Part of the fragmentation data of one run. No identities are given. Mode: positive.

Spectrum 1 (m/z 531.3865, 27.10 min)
- Intense [above 25% of base peak]: 531.3863
- Moderate [5-25%]: 104.0083 146.0931 152.0944 158.9633 159.1036 174.1288 236.1411 251.1667 261.1056 270.1189
- Faint [below 5%]: 90.9756 184.1117 187.0895 191.0786 196.1109 252.1716 361.2680 406.3362 430.2487 473.2414 529.4728

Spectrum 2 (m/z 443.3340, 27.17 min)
- Intense [above 25% of base peak]: 443.3347
- Moderate [5-25%]: 300.1238
- Faint [below 5%]: 101.0698 207.1145 214.1580 215.0904 219.1085 335.2553 366.2213 371.1366

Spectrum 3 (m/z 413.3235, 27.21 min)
- Intense [above 25% of base peak]: 413.3237
- Moderate [5-25%]: 73.0641 154.0005 156.1396 158.0953 189.0174 189.1496 197.0407 257.1329 277.1131 353.2936

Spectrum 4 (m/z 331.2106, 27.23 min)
- Intense [above 25% of base peak]: 331.2102
- Moderate [5-25%]: 74.0953 98.9850 158.0975 161.9917 171.1037 194.1152 198.1248 211.1306 222.1297 224.1288 238.1630 246.1255 261.1503 275.1553 276.1670 286.1463 298.1694 299.1169 301.1659 315.1868 316.1969

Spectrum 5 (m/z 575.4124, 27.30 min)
- Intense [above 25% of base peak]: 575.4131
- Moderate [5-25%]: 81.0688 93.0729 98.0964 101.0692 133.1036 138.1173 179.1403 198.1297 210.1265 214.0918 226.1605 228.1798 294.2251 404.3257 408.3638 434.2888 532.4854 545.5359 546.4107 573.5192 573.5449

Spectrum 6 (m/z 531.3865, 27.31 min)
- Intense [above 25% of base peak]: 531.3875
- Moderate [5-25%]: 90.9763 148.1157 196.1115 488.3094
- Faint [below 5%]: 95.0855 156.0784 158.0620 167.0708 175.0351 185.1205 203.0873 210.1231 213.1519 254.0140 256.2013 269.1359 292.2049 393.3319 433.3549 446.3808 529.5578

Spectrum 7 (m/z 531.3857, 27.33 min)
- Intense [above 25% of base peak]: 531.3870
- Moderate [5-25%]: 90.9765 149.0710 151.0959 158.9629 186.1079 212.1372 226.9562 236.1430 251.1623 258.9619 529.4534
- Faint [below 5%]: 83.0847 106.9494 174.1197 184.1156 247.1370 262.1602 264.1722 271.1147 302.1732 376.2948

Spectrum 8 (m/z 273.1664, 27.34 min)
- Intense [above 25% of base peak]: 273.1680
- Moderate [5-25%]: 131.9607 135.1154 162.0570 163.0325 167.9935 172.9886 236.1405
- Faint [below 5%]: 159.0385 206.9762

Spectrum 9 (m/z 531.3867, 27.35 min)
- Intense [above 25% of base peak]: 531.3860
- Moderate [5-25%]: 134.0965 174.1265 226.9526 386.2894 489.4047
- Faint [below 5%]: 151.0960 151.1027 158.1018 197.1134 199.1337 220.1096 265.1860 279.1918 294.2177 315.1892 320.2360 348.2723 357.8815 432.3539 488.3959 515.4318

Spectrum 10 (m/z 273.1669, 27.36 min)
- Intense [above 25% of base peak]: 273.1670
- Moderate [5-25%]: 258.1242
- Faint [below 5%]: 67.0523 73.0097 81.0705 127.0756 147.0010 158.9617 171.1044 172.0647 174.1265 176.9821 187.0167 190.9854 227.0239 238.0476

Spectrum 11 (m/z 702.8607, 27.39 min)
- Intense [above 25% of base peak]: 90.9768 226.9517
- Moderate [5-25%]: 156.9546 158.9641 292.9299 362.9258
- Faint [below 5%]: 224.9414 227.9542 294.9394 430.9135

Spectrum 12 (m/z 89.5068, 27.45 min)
- Intense [above 25% of base peak]: 55.9338 57.9343 81.9365
- Moderate [5-25%]: 59.9289 72.9363
- Faint [below 5%]: 53.9378 61.9275 65.9917 70.9435 71.9281 83.9372

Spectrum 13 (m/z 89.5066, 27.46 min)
- Intense [above 25% of base peak]: 55.9340 68.9927 77.9983 81.9373 82.9958 87.0034
- Moderate [5-25%]: 57.9350 71.9282 71.9873 72.9369 78.9985 83.9971
- Faint [below 5%]: 73.9364 81.9972 84.9457 87.0397 88.0050

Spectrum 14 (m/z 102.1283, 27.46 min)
- Intense [above 25% of base peak]: 58.0643 102.1274
- Moderate [5-25%]: 57.9367 61.0066 72.0791 73.0884 74.0953 76.0238 79.0161 84.9380 88.0251

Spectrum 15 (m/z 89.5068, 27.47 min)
- Intense [above 25% of base peak]: 55.9339 57.9343 72.9368 81.9368
- Moderate [5-25%]: 59.9297 71.9291
- Faint [below 5%]: 53.9385 54.9360 55.9803 60.9300 70.9429 73.9367 75.9866 79.9418 80.9384 83.9378

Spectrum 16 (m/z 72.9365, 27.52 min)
- Intense [above 25% of base peak]: 55.9343 60.5109
- Moderate [5-25%]: 50.2998 55.5136 58.0284 61.9285 63.9279 72.9360

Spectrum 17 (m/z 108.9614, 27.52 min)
- Intense [above 25% of base peak]: 68.9924 77.9980 82.9961
- Moderate [5-25%]: 51.9390 55.9333 72.9361 81.9370 81.9980 87.0032 97.0025 99.9470
- Faint [below 5%]: 53.9390 67.9345 75.9867 78.9997 81.9178 84.9929 86.0044 90.0048 95.0015 95.9566 100.9421

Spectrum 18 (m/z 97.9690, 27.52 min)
- Intense [above 25% of base peak]: 56.9421 68.9924 72.0229 77.0207 77.9983 82.9957 83.9965 87.0053
- Moderate [5-25%]: 56.9648 57.9346 64.0246 70.9406 71.9526 72.9354 78.9993 79.9974 84.9932 86.0206 88.0059 88.9919 89.0023 95.0166

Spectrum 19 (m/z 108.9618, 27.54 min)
- Intense [above 25% of base peak]: 68.9932 77.9985 82.9958 87.0038 97.0000 99.9480
- Moderate [5-25%]: 55.9339 64.9733 68.9506 72.9354 79.9413 81.9364 86.0039 95.0013 98.9506
- Faint [below 5%]: 46.9944 70.9409 71.9306 77.0011 90.9026

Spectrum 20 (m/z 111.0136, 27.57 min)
- Intense [above 25% of base peak]: 77.9981 78.9972 82.9959 83.9969 87.0034 88.0041 96.9994 97.9924 98.0001 98.9974
- Moderate [5-25%]: 55.9339 57.9334 67.9412 68.9509 68.9919 71.9876 79.0174 79.9960 81.9379 84.9959 95.0018 96.9871

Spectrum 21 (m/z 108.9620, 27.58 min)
- Intense [above 25% of base peak]: 77.9986 81.9372 82.9961 87.0028 96.9987
- Moderate [5-25%]: 55.9332 62.9897 67.0400 67.9353 68.9822 68.9928 72.9362 75.9877 76.9998 81.9986 86.0085 89.9422 95.0017 96.9871 99.9492
- Faint [below 5%]: 68.9422

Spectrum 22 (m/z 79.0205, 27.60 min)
- Intense [above 25% of base peak]: 63.9972 79.0206
- Moderate [5-25%]: 46.9939 61.0099 62.9888
- Faint [below 5%]: 60.4813 62.0179 76.4857

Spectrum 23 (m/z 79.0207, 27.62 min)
- Intense [above 25% of base peak]: 63.9972 79.0207
- Moderate [5-25%]: 61.0102
- Faint [below 5%]: 46.9940 55.9332 60.4802 60.9859 62.0196 62.9879 64.9740 65.4784 76.4846

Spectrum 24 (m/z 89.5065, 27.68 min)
- Intense [above 25% of base peak]: 55.9339 81.9367
- Moderate [5-25%]: 53.9390 57.9346 59.9299 72.9365 79.9406 81.9622
- Faint [below 5%]: 56.9648 62.9816 71.9287 74.9883 85.9304 85.9914

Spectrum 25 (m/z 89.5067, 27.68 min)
- Intense [above 25% of base peak]: 55.9339 57.9345 72.9369 81.9373
- Moderate [5-25%]: 56.9331 59.9292 60.9876 68.9512 71.9290 79.9421
- Faint [below 5%]: 55.9556 62.9898 66.9359 66.9703 67.9127 67.9601 70.9396 80.9413 82.9389

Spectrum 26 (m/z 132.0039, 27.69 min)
- Intense [above 25% of base peak]: 45.9782 55.9338 60.9855 88.9918 90.9883
- Moderate [5-25%]: 46.9869 46.9949 57.9342 62.9818 65.9422 78.9957 80.9936 84.0807 88.9554 89.9906 92.9002 95.9493 97.0126 104.0118 114.9402 118.9092 118.9967

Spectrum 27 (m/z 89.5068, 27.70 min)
- Intense [above 25% of base peak]: 55.9339 72.9357 77.9977 81.9368 82.9944
- Moderate [5-25%]: 56.9342 57.9327 60.9861 68.9921 70.9885 71.9303 71.9859 75.8897 75.9868 78.9981 83.9968 85.9947 87.0035 88.0027

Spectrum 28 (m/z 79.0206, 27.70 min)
- Intense [above 25% of base peak]: 63.9973 79.0208
- Moderate [5-25%]: 46.9939 48.9734 61.0106 62.0176 62.9897
- Faint [below 5%]: 65.4775 66.4895 72.9376 72.9900

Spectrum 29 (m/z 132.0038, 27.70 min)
- Intense [above 25% of base peak]: 60.9860 62.9818 88.9929 90.9881
- Moderate [5-25%]: 45.9765 50.0164 55.9343 72.9362 74.0121 78.0414 78.9967 80.9920 84.0807 85.9279 90.9026 102.9290 107.9415 110.9404 116.9859 118.9949
- Faint [below 5%]: 51.0233 53.9379

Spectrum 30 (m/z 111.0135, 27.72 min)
- Intense [above 25% of base peak]: 77.9970 78.9972 82.9971 87.0035 88.0042 93.0025 96.9997 97.9989 98.9979
- Moderate [5-25%]: 55.9333 57.9355 67.9332 68.9513 68.9932 70.9892 72.9367 75.0214 77.9417 79.9961 83.9975 84.9944 90.9903

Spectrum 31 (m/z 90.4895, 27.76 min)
- Intense [above 25% of base peak]: 55.9337
- Moderate [5-25%]: 53.9377 57.9334 59.9295 68.9523 69.9371 71.9288 72.9361 81.9366
- Faint [below 5%]: 54.9359 55.9802 56.9362 80.9388

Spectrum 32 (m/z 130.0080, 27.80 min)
- Intense [above 25% of base peak]: 88.9810 116.9876
- Moderate [5-25%]: 60.9854 78.9970 86.0177 88.9917 102.0128 106.9906
- Faint [below 5%]: 71.0491 74.0230 75.0201 84.9582 88.1103 90.0048 96.9405 118.9982 126.9698 130.0088

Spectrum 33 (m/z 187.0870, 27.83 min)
- Intense [above 25% of base peak]: 187.0871
- Moderate [5-25%]: 55.9339 56.9417 71.9297 72.9363 100.9314 128.9379
- Faint [below 5%]: 52.0177 61.0099 65.0374 73.9429 95.0871 97.9685 100.9427 101.9628 116.0475 120.0448 124.9672 127.0910 128.9655 140.9961 145.9304

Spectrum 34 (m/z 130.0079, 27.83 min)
- Intense [above 25% of base peak]: 55.9341 60.9860 62.9820 78.9968 88.9921 90.9884
- Moderate [5-25%]: 45.9765 53.0028 56.0483 59.9297 60.0005 61.9276 71.9294 72.9357 79.9690 80.9466 88.9508 105.0480 106.9932 116.9977 118.9842 118.9944

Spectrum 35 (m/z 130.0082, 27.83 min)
- Intense [above 25% of base peak]: 60.9857 62.9810 78.9956 88.9923 90.9875
- Moderate [5-25%]: 55.0533 55.9332 57.0687 59.9292 62.0187 62.9291 62.9900 71.9279 72.9345 80.9956 83.9314 84.9609 90.9035 118.9949
- Faint [below 5%]: 68.9342 72.9423 116.9980

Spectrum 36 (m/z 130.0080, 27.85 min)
- Intense [above 25% of base peak]: 60.9857 88.9926 90.9882
- Moderate [5-25%]: 45.9774 55.9334 56.9635 57.0580 57.9334 62.9811 67.9348 71.9298 72.9364 78.9965 80.9917 89.9930 91.9738 116.9982 118.9946
- Faint [below 5%]: 59.9298 68.0219 119.0082 126.9743

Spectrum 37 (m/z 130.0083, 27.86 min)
- Intense [above 25% of base peak]: 60.9855 88.9813 88.9924 116.9868
- Moderate [5-25%]: 70.0638 78.9968 86.0181 106.9930
- Faint [below 5%]: 55.9342 62.9901 71.9292 72.9371 74.0958 78.0139 79.0195 84.0818 85.0049 88.9061 89.9856 96.9633 98.9533 108.9586

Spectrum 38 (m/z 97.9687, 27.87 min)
- Intense [above 25% of base peak]: 55.9341 72.0221 77.0210 82.9961
- Moderate [5-25%]: 56.9442 63.0173 68.9926 69.0215 72.9359 77.9984 81.9366 86.0204
- Faint [below 5%]: 87.9966

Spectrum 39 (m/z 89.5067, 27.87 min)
- Intense [above 25% of base peak]: 55.9337 57.9336 68.9925 72.9364 77.0009 77.9993 82.9962 87.0036
- Moderate [5-25%]: 60.9862 61.0124 71.9295 81.9375 81.9872 85.9915

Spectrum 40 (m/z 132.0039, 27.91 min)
- Intense [above 25% of base peak]: 60.9860 62.9813 78.9953 80.9915 88.9925 90.9882
- Moderate [5-25%]: 49.9445 59.9297 62.9275 62.9923 64.9269 77.0380 89.0176 90.9030 99.0049 118.9939
- Faint [below 5%]: 61.9273 71.9289

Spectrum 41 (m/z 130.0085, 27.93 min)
- Intense [above 25% of base peak]: 88.9809 116.9883
- Moderate [5-25%]: 60.9860 70.0640 78.9964 86.0172 88.9910 106.9948
- Faint [below 5%]: 55.9335 56.9327 67.0516 72.9367 75.0265 86.9942 88.0238 88.1099 89.9396 90.0067 96.9374 100.0343 106.0254 130.0067

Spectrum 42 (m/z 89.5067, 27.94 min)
- Intense [above 25% of base peak]: 55.9340 68.9928 71.9293 72.9364 77.9981 82.9963 87.0027
- Moderate [5-25%]: 57.9330 60.9842 69.9921 70.9392 76.9857 81.9377

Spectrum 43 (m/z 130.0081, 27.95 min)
- Intense [above 25% of base peak]: 60.9857 88.9809
- Moderate [5-25%]: 78.9957 88.1112 88.9925 106.9926 116.9869
- Faint [below 5%]: 59.0608 67.0421 67.9343 70.0655 71.9285 74.0228 84.0807 85.0262 86.0247 87.9953 88.0840 91.0536 97.0066 97.9941 130.0083

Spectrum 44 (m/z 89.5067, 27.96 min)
- Intense [above 25% of base peak]: 55.9337 68.9916 71.9899 77.9979 82.9958 83.9953 87.0034
- Moderate [5-25%]: 54.9381 57.9343 60.9854 70.9418 71.9288 71.9707 72.9360 76.9994 81.9373 85.9888 86.0074

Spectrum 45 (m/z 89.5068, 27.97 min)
- Intense [above 25% of base peak]: 55.9337 56.9347 81.9363
- Moderate [5-25%]: 57.9333 60.9866 80.9390

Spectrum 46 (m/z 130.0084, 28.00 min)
- Intense [above 25% of base peak]: 60.9857 86.0180 88.9811 88.9916 116.9869
- Moderate [5-25%]: 78.9958 88.1147 106.9906 117.9476 130.0086
- Faint [below 5%]: 68.9526 72.9358 78.0126 82.9539 91.0561 96.9385 97.0081 108.9604

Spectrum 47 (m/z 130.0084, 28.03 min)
- Intense [above 25% of base peak]: 60.9855 78.9964 86.0169 88.9811 116.9876
- Moderate [5-25%]: 51.9391 82.9325 84.0806 84.9586 87.9959 88.9912 95.0011 97.0051 102.0136 106.9920 113.0614
- Faint [below 5%]: 59.9285 88.1104 89.9854 101.9930 108.9619 126.9642

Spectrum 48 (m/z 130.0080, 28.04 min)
- Intense [above 25% of base peak]: 55.9346 60.9863 88.9920
- Moderate [5-25%]: 45.9782 46.9868 62.9793 62.9889 67.9333 68.9342 78.9968 82.0272 84.9524 90.9007 90.9876 91.0536 118.9927

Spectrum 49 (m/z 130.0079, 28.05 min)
- Intense [above 25% of base peak]: 60.9856 88.9806 88.9922 116.9870
- Moderate [5-25%]: 55.9344 60.9373 62.9889 67.9373 71.9299 72.9357 78.0136 78.9957 84.0794 86.0161 88.1117 106.9931 112.9536 116.8349 116.9372 127.9441
- Faint [below 5%]: 86.0058

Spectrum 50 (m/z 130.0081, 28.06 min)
- Intense [above 25% of base peak]: 60.9862 62.9812 88.9922 90.9879 118.9933
- Moderate [5-25%]: 55.9343 59.9298 64.9996 67.9346 68.0224 68.9510 69.0711 71.9280 77.0366 78.9981 84.0794 87.9032 88.9814 106.0646
- Faint [below 5%]: 72.9369

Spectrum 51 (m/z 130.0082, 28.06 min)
- Intense [above 25% of base peak]: 60.9859 62.9810 78.9962 88.9925 90.9883
- Moderate [5-25%]: 45.9785 46.9863 54.0342 55.0533 56.0484 59.9301 61.9290 67.9332 70.0642 71.9283 72.9289 80.9923 118.9852 118.9941
- Faint [below 5%]: 57.9346 67.0530 97.9890

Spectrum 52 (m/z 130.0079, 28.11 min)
- Intense [above 25% of base peak]: 60.9859 88.9808
- Moderate [5-25%]: 68.9506 70.0644 78.9967 86.0168 88.1101 88.9922 116.9884
- Faint [below 5%]: 59.9288 68.0054 71.9277 76.0017 79.0092 81.9745 85.0049 89.9410 106.9898 117.9830

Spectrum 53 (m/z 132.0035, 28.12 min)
- Intense [above 25% of base peak]: 60.9860 88.9920 90.9877
- Moderate [5-25%]: 46.9864 52.9396 56.9651 61.0099 62.9814 68.0495 68.9508 71.0672 72.9358 78.9951 80.9921 90.9026 97.0083 105.0516 118.9918

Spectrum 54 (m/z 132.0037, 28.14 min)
- Intense [above 25% of base peak]: 55.9339 60.9859 62.9821 88.9931 90.9882
- Moderate [5-25%]: 45.9776 61.9322 68.9340 77.0050 77.0378 78.0372 80.9915 89.9934 128.9046
- Faint [below 5%]: 80.0730 116.9964

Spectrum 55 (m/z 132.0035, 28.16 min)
- Intense [above 25% of base peak]: 60.9857 62.9818 88.9938 90.9875
- Moderate [5-25%]: 55.9334 71.9286 72.9369 72.9870 74.9317 80.0041 80.9933 88.0084 99.9271 104.0512 105.0482 108.9997

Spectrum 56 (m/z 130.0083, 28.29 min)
- Intense [above 25% of base peak]: 60.9857 62.9815 88.9918
- Moderate [5-25%]: 53.0371 54.0334 55.0551 56.0484 67.9345 68.9526 68.9827 70.0642 70.9408 72.0430 72.9359 77.0439 78.9957 86.9764 88.0104 88.9810 90.9883 99.9379 100.9466

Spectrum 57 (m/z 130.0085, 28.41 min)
- Intense [above 25% of base peak]: 60.9855 78.9973 88.9809 88.9918
- Moderate [5-25%]: 70.0670 86.0179 116.9878

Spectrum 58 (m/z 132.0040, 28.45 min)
- Intense [above 25% of base peak]: 60.9866 88.9939 90.9871
- Moderate [5-25%]: 47.0138 50.0142 56.0494 56.9645 62.9802 68.9500 70.0642 78.9970 88.9520 116.9298 116.9982
- Faint [below 5%]: 66.9401

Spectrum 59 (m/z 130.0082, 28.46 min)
- Intense [above 25% of base peak]: 78.9968 88.9814 116.9877
- Moderate [5-25%]: 55.9344 60.9852 67.9904 68.0158 86.0176 88.9909 100.9247 102.0126 106.0065 106.9922
- Faint [below 5%]: 68.9328 72.9358 74.0426 80.9997 84.0807 112.0740 117.9453 118.9950 130.0071

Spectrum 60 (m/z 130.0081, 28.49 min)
- Intense [above 25% of base peak]: 60.9859 88.9817 88.9918
- Moderate [5-25%]: 55.9354 78.9956 84.0436 84.0836 89.9394 97.0067 106.9866 116.9864

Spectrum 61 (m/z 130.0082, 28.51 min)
- Intense [above 25% of base peak]: 60.9858 78.9957 88.9816 116.9885
- Moderate [5-25%]: 55.9335 58.9885 71.9284 77.9872 78.0125 84.0077 86.0167 88.9550 88.9926 90.9755 112.9569 126.9673 130.0071
- Faint [below 5%]: 74.0231 81.9767 102.0137 106.9926 117.9835

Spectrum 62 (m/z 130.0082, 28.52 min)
- Intense [above 25% of base peak]: 60.9866 88.9812 116.9878
- Moderate [5-25%]: 55.9337 70.0641 78.9962 81.0000 84.0795 86.0167 88.9922 95.0028
- Faint [below 5%]: 60.9951 72.9359 86.0979 89.9901 106.9947 108.9604 116.9986 118.9180 123.9941 126.9567 130.0085

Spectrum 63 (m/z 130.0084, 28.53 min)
- Intense [above 25% of base peak]: 60.9866 88.9922
- Moderate [5-25%]: 55.9343 62.9812 63.9407 68.9498 69.0684 71.9286 72.0435 72.9361 72.9709 72.9919 73.0642 77.0396 78.9971 80.9926 88.9802 90.9887 116.9977 118.9955 126.9744
- Faint [below 5%]: 61.9928

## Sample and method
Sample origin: Pseudomonas aeruginosa
Mass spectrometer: timsTOF Pro
Preparation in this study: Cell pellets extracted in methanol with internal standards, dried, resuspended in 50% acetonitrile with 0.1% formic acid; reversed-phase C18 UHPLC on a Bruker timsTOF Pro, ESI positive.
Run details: medium: LB medium; time: grown to OD600 about 2; material: bacterial cell pellet; method: reversed-phase C18 LC-MS, ESI positive, timsTOF Pro; extract: methanol; strain: isolate F1959
Title: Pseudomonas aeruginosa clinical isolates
